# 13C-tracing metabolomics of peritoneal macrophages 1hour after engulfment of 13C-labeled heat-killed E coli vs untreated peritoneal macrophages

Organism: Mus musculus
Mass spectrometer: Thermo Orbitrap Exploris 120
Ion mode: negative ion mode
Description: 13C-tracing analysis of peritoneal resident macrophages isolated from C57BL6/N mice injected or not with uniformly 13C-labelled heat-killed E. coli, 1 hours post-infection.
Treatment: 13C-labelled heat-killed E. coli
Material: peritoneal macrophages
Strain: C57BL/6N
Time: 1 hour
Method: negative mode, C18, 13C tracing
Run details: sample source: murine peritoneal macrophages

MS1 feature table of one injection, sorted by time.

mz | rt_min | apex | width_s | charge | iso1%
102.056 | 0.56 | 1.4e5 | 1 | - | -
290.775 | 0.56 | 1.4e5 | 2 | - | -
175.946 | 0.56 | 1.4e5 | 1 | - | -
323.029 | 0.56 | 1.3e5 | 2 | - | -
215.869 | 0.56 | 1.3e5 | 2 | - | -
288.839 | 0.56 | 1.3e5 | 1 | - | -
105.019 | 0.56 | 1.3e5 | 2 | - | -
148.864 | 0.56 | 1.2e5 | 2 | - | -
441.983 | 0.56 | 1.2e5 | 4 | - | -
119.035 | 0.56 | 1.2e5 | 2 | - | -
228.835 | 0.56 | 1.1e5 | 1 | - | -
149.046 | 0.56 | 1.1e5 | 1 | - | -
160.842 | 0.56 | 1.1e5 | 2 | - | -
251.913 | 0.56 | 1.1e5 | 1 | - | -
102.020 | 0.56 | 1.0e5 | 2 | - | -
179.056 | 0.56 | 1.0e5 | 2 | - | -
98.956 | 0.56 | 1.0e5 | 3 | - | -
426.022 | 0.56 | 1.0e5 | 4 | - | -
159.030 | 0.56 | 9.8e4 | 2 | - | -
233.103 | 0.56 | 9.8e4 | 2 | - | -
247.094 | 0.56 | 9.7e4 | 2 | - | -
191.859 | 0.56 | 9.3e4 | 2 | - | -
314.881 | 0.56 | 8.8e4 | 1 | - | -
131.035 | 0.56 | 8.7e4 | 2 | - | -
192.858 | 0.56 | 8.6e4 | 2 | - | -
267.072 | 0.56 | 8.5e4 | 2 | - | -
151.890 | 0.56 | 8.5e4 | 4 | - | -
224.866 | 0.56 | 8.3e4 | 3 | - | -
257.103 | 0.56 | 8.3e4 | 2 | - | -
212.890 | 0.56 | 8.2e4 | 2 | - | -
126.965 | 0.56 | 9.5e5 | 2 | - | -
175.025 | 0.56 | 9.2e5 | 1 | - | -
167.837 | 0.56 | 5.2e5 | 2 | - | -
165.040 | 0.56 | 4.1e5 | 1 | - | -
178.894 | 0.56 | 4.0e5 | 1 | - | -
152.002 | 0.56 | 3.4e5 | 2 | - | -
286.969 | 0.56 | 3.1e5 | 1 | - | -
112.955 | 0.56 | 3.1e5 | 1 | - | -
287.841 | 0.56 | 2.4e5 | 2 | - | -
300.039 | 0.56 | 2.1e5 | 1 | - | -
